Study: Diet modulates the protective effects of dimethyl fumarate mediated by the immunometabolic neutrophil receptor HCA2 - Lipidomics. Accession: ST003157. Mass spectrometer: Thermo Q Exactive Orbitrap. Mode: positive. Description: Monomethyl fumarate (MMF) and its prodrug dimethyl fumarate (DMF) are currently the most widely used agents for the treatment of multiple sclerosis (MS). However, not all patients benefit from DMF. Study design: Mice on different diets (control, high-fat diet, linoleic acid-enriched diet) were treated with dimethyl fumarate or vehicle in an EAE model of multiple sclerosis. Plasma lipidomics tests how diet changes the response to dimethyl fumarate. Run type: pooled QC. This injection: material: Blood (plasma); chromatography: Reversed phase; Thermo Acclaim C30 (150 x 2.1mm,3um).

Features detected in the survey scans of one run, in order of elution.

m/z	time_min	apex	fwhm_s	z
766.574	13.62	6.1e5	15	1
990.747	13.62	3.9e5	12	1
806.608	13.62	2.6e5	15	-
1651.246	13.62	2.4e5	14	-
565.568	13.67	2.6e6	14	1
587.549	13.67	1.4e6	12	1
810.638	13.67	7.9e5	20	-
852.648	13.67	7.8e5	17	1
761.655	13.67	6.6e5	17	1
1040.579	13.67	5.8e5	37	1
881.640	13.67	4.6e5	14	1
886.594	13.67	3.8e5	17	1
864.612	13.67	3.3e5	14	1
876.571	13.67	2.9e5	56	-
1176.555	13.67	2.3e5	19	-
665.588	13.71	9.6e5	17	1
796.587	13.71	3.1e5	15	1
908.577	13.71	2.3e5	17	-
846.637	13.76	7.5e6	21	1
831.695	13.76	3.4e6	19	1
826.631	13.76	2.8e6	19	1
639.572	13.76	9.7e5	13	1
848.612	13.76	3.7e5	19	-
730.612	13.76	3.5e5	41	1
882.561	13.76	3.2e5	16	1
718.576	13.76	3.2e5	25	1
889.640	13.80	1.5e6	18	1
868.620	13.80	1.5e6	18	1
853.682	13.80	8.1e5	16	1
764.641	13.80	5.2e5	13	1
855.623	13.80	4.9e5	16	1
860.578	13.80	4.5e5	16	1
957.628	13.80	4.4e5	23	1
782.655	13.80	3.8e5	13	-
1025.616	13.80	2.8e5	20	1
602.588	13.80	2.5e5	13	-
821.651	13.85	1.0e7	16	1
1492.888	13.85	8.9e6	13	1
1487.934	13.85	7.4e6	13	1
1514.869	13.85	1.6e6	15	1
756.592	13.85	5.6e5	16	1
1504.382	13.85	5.5e5	11	-
1452.896	13.85	5.1e5	13	1
1504.882	13.85	4.7e5	11	-
1168.264	13.85	3.3e5	13	2
1175.744	13.85	2.8e5	13	2
682.636	13.89	1.5e6	13	1
844.688	13.89	1.5e6	13	1
768.931	13.89	1.2e6	15	2
835.667	13.89	8.6e5	28	-
964.731	13.89	6.3e5	13	1
1582.858	13.89	6.3e5	15	1
1515.372	13.89	4.8e5	13	1
986.716	13.89	4.2e5	15	1
664.625	13.89	3.3e5	13	-
634.575	13.89	3.1e5	16	1
1599.848	13.89	2.4e5	15	1
641.513	13.93	1.1e6	16	1
1197.800	13.93	3.2e5	10	1
918.695	13.93	2.9e5	13	1
944.713	13.93	2.5e5	16	1
629.513	13.97	5.2e5	16	1
645.547	13.97	4.3e5	18	1
691.531	13.97	4.1e5	13	1
649.518	13.97	3.3e5	10	-
667.529	14.01	7.1e6	16	1
693.544	14.01	3.3e6	11	1
780.593	14.01	3.2e6	16	1
776.619	14.01	3.0e6	20	1
874.670	14.01	2.2e6	20	1
662.574	14.01	1.6e6	16	1
805.681	14.01	1.5e6	16	1
830.607	14.01	1.1e6	13	1
829.681	14.01	1.1e6	16	1
1010.724	14.01	9.2e5	13	1
688.589	14.01	7.5e5	13	1
802.576	14.01	7.3e5	16	1
627.536	14.01	6.4e5	16	1
683.502	14.01	5.4e5	13	1
824.558	14.01	5.2e5	16	1
671.563	14.01	5.1e5	13	1
798.601	14.01	5.0e5	20	1
896.652	14.01	4.3e5	20	1
591.572	14.01	4.2e5	16	1
756.627	14.01	3.0e5	43	1
709.519	14.01	3.0e5	13	1
1519.964	14.01	2.5e5	11	1
1502.935	14.01	2.4e5	13	-
655.529	14.01	2.3e5	16	1
824.654	14.06	7.6e6	20	1
768.592	14.06	6.7e5	16	1
773.655	14.11	8.8e6	23	1
656.620	14.11	9.3e5	13	1
754.577	14.11	7.2e5	16	1
818.674	14.11	5.8e5	11	-
786.638	14.11	3.2e5	20	1
638.610	14.11	2.9e5	13	-
795.638	14.15	2.2e6	23	1
506.530	14.15	9.1e5	12	1
799.641	14.15	6.7e5	14	-
840.649	14.19	1.2e7	20	1
804.591	14.19	6.2e6	14	1
824.615	14.19	4.3e6	17	1
864.649	14.19	2.5e6	17	1
862.631	14.19	1.8e6	15	1
826.572	14.19	1.6e6	24	1
892.603	14.19	1.4e6	17	1
772.622	14.19	1.3e6	41	-
848.557	14.19	1.1e6	14	1
825.687	14.19	9.5e5	20	1
930.618	14.19	5.6e5	17	1
1295.366	14.19	5.5e5	12	1
916.543	14.19	4.4e5	14	1
1294.366	14.19	4.1e5	12	-
984.531	14.19	4.0e5	14	1
886.632	14.19	3.5e5	15	1
1171.782	14.19	3.2e5	12	1
1052.518	14.19	2.3e5	12	-
870.635	14.23	1.8e6	14	1
888.646	14.23	9.6e5	17	-
960.590	14.23	3.1e5	23	1
848.653	14.26	1.1e7	20	1
866.663	14.26	6.8e6	20	1
862.593	14.26	5.8e5	15	1
857.638	14.26	5.4e5	18	1
884.575	14.26	5.1e5	15	1
705.564	14.26	3.7e5	18	1
841.617	14.26	3.3e5	13	-
878.660	14.26	3.1e5	24	1
938.623	14.26	3.1e5	17	1
956.635	14.26	2.5e5	20	-
818.646	14.31	2.2e6	15	1
778.656	14.31	7.4e5	15	1
796.669	14.31	5.0e5	13	1
968.711	14.31	3.7e5	13	1
873.267	14.31	3.6e5	13	-
616.603	14.31	3.5e5	13	-
828.693	14.35	2.1e6	11	1
666.639	14.35	1.8e6	13	1
900.683	14.35	6.7e5	19	1
936.704	14.35	5.9e5	17	1
1181.825	14.35	5.1e5	11	1
648.628	14.35	3.9e5	13	1
1203.806	14.35	3.4e5	15	-
690.508	14.35	2.5e5	85	-
822.636	14.40	6.9e6	21	1
1083.929	14.40	4.0e6	14	1
641.587	14.40	2.3e6	24	1
832.621	14.40	7.7e5	14	1
844.619	14.40	7.5e5	23	1
1099.902	14.40	4.1e5	14	1
894.557	14.40	3.5e5	14	-
712.489	14.40	2.4e5	76	-
569.432	14.44	8.7e6	14	1
782.605	14.44	8.7e6	14	1
531.477	14.44	8.3e6	12	1
1078.973	14.44	8.3e6	12	1
591.495	14.44	6.4e6	16	1
1121.964	14.44	1.1e6	12	-
663.453	14.44	1.1e6	33	1
535.472	14.44	9.9e5	14	1
492.441	14.44	7.6e5	12	1
479.409	14.44	6.9e5	12	-
685.551	14.44	4.8e5	98	-
401.341	14.44	3.9e5	12	-
704.557	14.44	3.6e5	18	-
744.591	14.44	3.5e5	18	1
589.531	14.44	2.3e5	14	-
748.621	14.51	6.6e6	30	1
576.535	14.51	2.0e6	18	-
756.590	14.51	1.4e6	13	1
792.631	14.51	1.4e6	15	1
752.639	14.51	7.7e5	15	1
770.647	14.51	5.9e5	32	1
890.641	14.51	5.0e5	15	-
586.541	14.51	3.3e5	13	-
688.587	14.51	3.0e5	23	-
963.724	14.51	2.7e5	12	-
778.573	14.51	2.7e5	15	-
590.586	14.51	2.5e5	13	-
612.556	14.55	1.3e7	13	1
986.720	14.55	9.7e6	13	1
1212.033	14.55	5.2e6	13	1
821.649	14.55	4.8e6	22	-
730.574	14.55	4.3e6	13	1
1147.981	14.55	3.5e6	13	1
640.623	14.55	1.9e6	13	1
662.571	14.55	1.7e6	15	1
313.273	14.55	1.6e6	13	-
685.498	14.55	9.3e5	13	-
1008.702	14.55	8.8e5	18	1
752.556	14.55	8.6e5	15	1
627.534	14.55	7.5e5	13	-
1186.017	14.55	6.8e5	13	-
622.612	14.55	6.1e5	13	-
774.540	14.55	4.9e5	15	-
1030.683	14.55	4.8e5	13	-
595.528	14.55	4.4e5	13	-
693.543	14.55	3.7e5	18	-
589.555	14.55	3.6e5	15	1
1025.614	14.55	2.8e5	18	1
1238.049	14.61	6.3e6	12	1
667.526	14.61	3.8e6	15	1
339.289	14.61	3.3e6	16	1
828.587	14.61	2.9e6	12	1
659.500	14.61	1.6e6	12	-
665.586	14.61	1.6e6	16	1
850.571	14.61	1.4e6	12	1
617.584	14.61	1.1e6	19	1
719.557	14.61	9.8e5	12	-
972.733	14.61	7.9e5	12	-
918.556	14.61	6.3e5	12	-
1174.998	14.61	5.3e5	9	-
714.602	14.61	4.4e5	12	-
838.591	14.61	4.2e5	18	-
816.608	14.61	4.0e5	12	-
429.372	14.61	2.6e5	21	-
411.346	14.65	1.2e7	13	1
850.666	14.65	1.2e7	25	1
439.377	14.65	1.1e7	13	1
649.479	14.65	9.1e6	13	1
656.581	14.65	7.0e6	13	1
794.642	14.65	1.2e6	42	-
711.514	14.65	8.3e5	12	-
796.618	14.70	2.7e6	18	1
802.573	14.70	2.1e6	12	-
872.649	14.70	2.1e6	18	1
1107.616	14.70	9.3e5	15	-
770.603	14.70	7.5e5	37	-
854.661	14.70	7.3e5	32	-
780.553	14.70	5.8e5	57	-
780.589	14.77	1.3e7	12	1
1456.201	14.77	7.4e6	10	1
846.632	14.77	6.5e6	16	1
1446.181	14.77	5.5e6	14	1
828.643	14.77	3.9e6	19	1
798.637	14.77	3.4e6	19	-
971.640	14.77	2.3e6	25	1
1309.990	14.77	1.8e6	14	2
1615.247	14.77	1.6e6	20	-
1285.494	14.77	1.2e6	20	-
917.670	14.77	1.1e6	23	-
916.678	14.77	5.9e5	15	-
1040.632	14.77	5.7e5	25	-
718.609	14.77	5.3e5	20	-
897.635	14.77	5.2e5	23	-
985.656	14.77	4.9e5	20	-
1242.003	14.81	1.1e7	14	2
1275.997	14.81	4.4e6	17	2
1638.340	14.81	4.3e6	14	1
851.637	14.81	3.7e6	17	1
1593.265	14.81	3.4e6	14	1
744.625	14.81	2.2e6	23	1
795.674	14.81	2.1e6	17	1
776.591	14.81	2.0e6	20	1
815.769	14.81	1.2e6	14	-
1984.963	14.81	1.1e6	10	-
1344.485	14.81	1.1e6	14	-
1617.251	14.81	8.1e5	20	-
1619.279	14.81	7.0e5	17	1
869.659	14.81	6.7e5	17	2
1657.315	14.81	6.1e5	23	-
1692.334	14.81	6.1e5	10	-
1663.330	14.81	5.9e5	14	-
1272.486	14.81	4.9e5	16	-
1140.921	14.81	4.9e5	14	-
904.153	14.81	4.6e5	17	-
1506.898	14.86	9.5e6	16	1
876.682	14.86	7.7e6	20	1
962.719	14.86	5.0e6	13	1
836.165	14.86	2.6e6	17	1
2298.595	14.86	2.3e6	13	-
467.408	14.86	1.8e6	13	-
1577.621	14.86	1.6e6	13	2
1545.263	14.86	1.1e6	10	-
1635.318	14.86	1.1e6	16	1
1588.612	14.86	1.0e6	13	2
872.730	14.86	8.7e5	13	1
1182.774	14.86	8.3e5	16	-
970.723	14.86	4.6e5	20	-
1529.885	14.86	4.3e5	13	-
732.589	14.93	3.6e6	13	1
591.570	14.93	1.7e6	13	1
585.429	14.93	1.3e6	13	-
431.388	14.93	1.2e6	13	-
1039.628	14.93	1.1e6	25	-
1653.311	14.93	1.0e6	13	1
898.666	14.93	8.0e5	23	1
782.650	14.93	5.9e5	13	-
754.570	14.93	5.1e5	13	-
620.596	14.93	5.1e5	13	-
935.591	14.93	3.6e5	32	-
994.725	14.98	2.6e6	13	1
1625.283	14.98	2.3e6	17	1
654.567	14.98	1.7e6	29	-
1482.218	14.98	1.4e6	13	1
664.587	14.98	1.2e6	13	-
890.662	14.98	1.2e6	17	1
1229.500	14.98	1.2e6	9	2
1603.304	14.98	1.1e6	20	1
667.602	14.98	6.8e5	20	-
1231.481	14.98	4.4e5	13	-
838.628	15.03	1.2e7	23	1
812.614	15.03	1.1e7	20	1
1622.329	15.03	5.0e6	13	1
842.662	15.03	4.7e6	23	1
643.527	15.03	3.9e6	16	1
906.616	15.03	1.8e6	28	1
1601.361	15.03	1.8e6	13	-
880.601	15.03	1.6e6	16	1
819.694	15.03	1.5e6	13	1
1216.492	15.03	1.3e6	10	-
864.645	15.03	1.0e6	20	1
894.630	15.03	9.6e5	22	1
616.564	15.03	7.6e5	13	-
1250.484	15.03	7.5e5	10	-
1281.841	15.03	7.3e5	27	1
576.571	15.03	6.9e5	13	-
1578.292	15.03	6.7e5	13	-
771.641	15.03	4.7e5	13	-
828.584	15.03	3.1e5	13	-
594.581	15.03	2.9e5	15	-
846.718	15.03	2.7e5	15	-
877.638	15.08	6.8e6	15	1
1596.311	15.08	5.2e6	13	1
756.591	15.08	3.5e6	13	1
1430.186	15.08	2.3e6	13	1
1574.331	15.08	1.8e6	13	1
945.626	15.08	1.7e6	15	1
1569.271	15.08	1.2e6	20	1
825.622	15.08	1.2e6	23	1
637.625	15.08	9.6e5	10	-
1013.613	15.08	9.3e5	19	1
659.607	15.08	8.9e5	10	-
750.577	15.08	8.9e5	15	1
1591.251	15.08	8.1e5	10	1
1665.301	15.08	7.2e5	13	-
1614.239	15.08	6.8e5	13	-
1610.301	15.08	5.6e5	26	-
769.657	15.08	5.5e5	13	-
1618.268	15.08	4.7e5	10	-
867.610	15.08	4.5e5	16	1
810.154	15.08	4.3e5	13	-
870.636	15.08	3.8e5	10	-
933.715	15.08	3.5e5	13	-
959.640	15.08	3.3e5	19	-
962.617	15.08	3.0e5	16	-
1639.251	15.08	2.7e5	16	-
1003.585	15.08	2.4e5	13	-
782.607	15.15	1.4e7	13	1
822.633	15.15	3.8e6	19	1
641.587	15.15	3.6e6	13	1
804.587	15.15	2.1e6	13	1
826.569	15.15	1.2e6	13	-
1081.599	15.15	5.6e5	23	1
601.515	15.15	5.4e5	10	-
854.665	15.15	4.8e5	16	1
894.559	15.15	4.1e5	13	-
962.544	15.15	3.2e5	13	-
630.619	15.20	9.9e6	15	1
668.596	15.20	4.2e6	13	1
1642.339	15.20	3.4e6	13	1
892.680	15.20	3.4e6	17	1
669.543	15.20	2.3e6	15	1
628.603	15.20	2.2e6	9	1
659.523	15.20	2.1e6	26	1
839.699	15.20	2.0e6	18	1
612.608	15.20	1.5e6	11	1
1648.303	15.20	1.2e6	9	1
646.613	15.20	9.7e5	11	1
900.651	15.20	8.5e5	11	1
853.687	15.20	8.2e5	40	-
914.660	15.20	7.0e5	15	1
1632.308	15.20	6.5e5	13	-
861.685	15.20	5.9e5	15	-
1012.736	15.20	4.4e5	9	-
836.615	15.20	4.0e5	25	-
1687.312	15.20	3.8e5	9	1
1469.194	15.20	3.8e5	16	-
862.676	15.20	3.2e5	24	1
680.583	15.24	1.9e6	13	1
648.629	15.24	6.1e5	11	1
1368.383	15.24	4.9e5	10	1
519.441	15.24	4.1e5	10	-
774.602	15.24	3.6e5	15	1
890.622	15.24	3.6e5	17	-
1036.627	15.24	3.2e5	13	-
869.729	15.24	3.1e5	11	-
988.736	15.24	2.9e5	10	1
685.538	15.30	2.7e6	15	1
1195.842	15.30	5.3e5	12	1
1217.824	15.30	4.4e5	12	1
832.631	15.30	4.0e5	15	-
693.544	15.30	2.3e5	12	-
996.744	15.32	1.7e6	12	1
555.582	15.36	4.4e5	11	-
1499.941	15.36	2.9e5	11	-
758.607	15.40	6.5e6	13	1
529.462	15.40	4.0e6	11	1
671.523	15.40	2.5e6	10	1
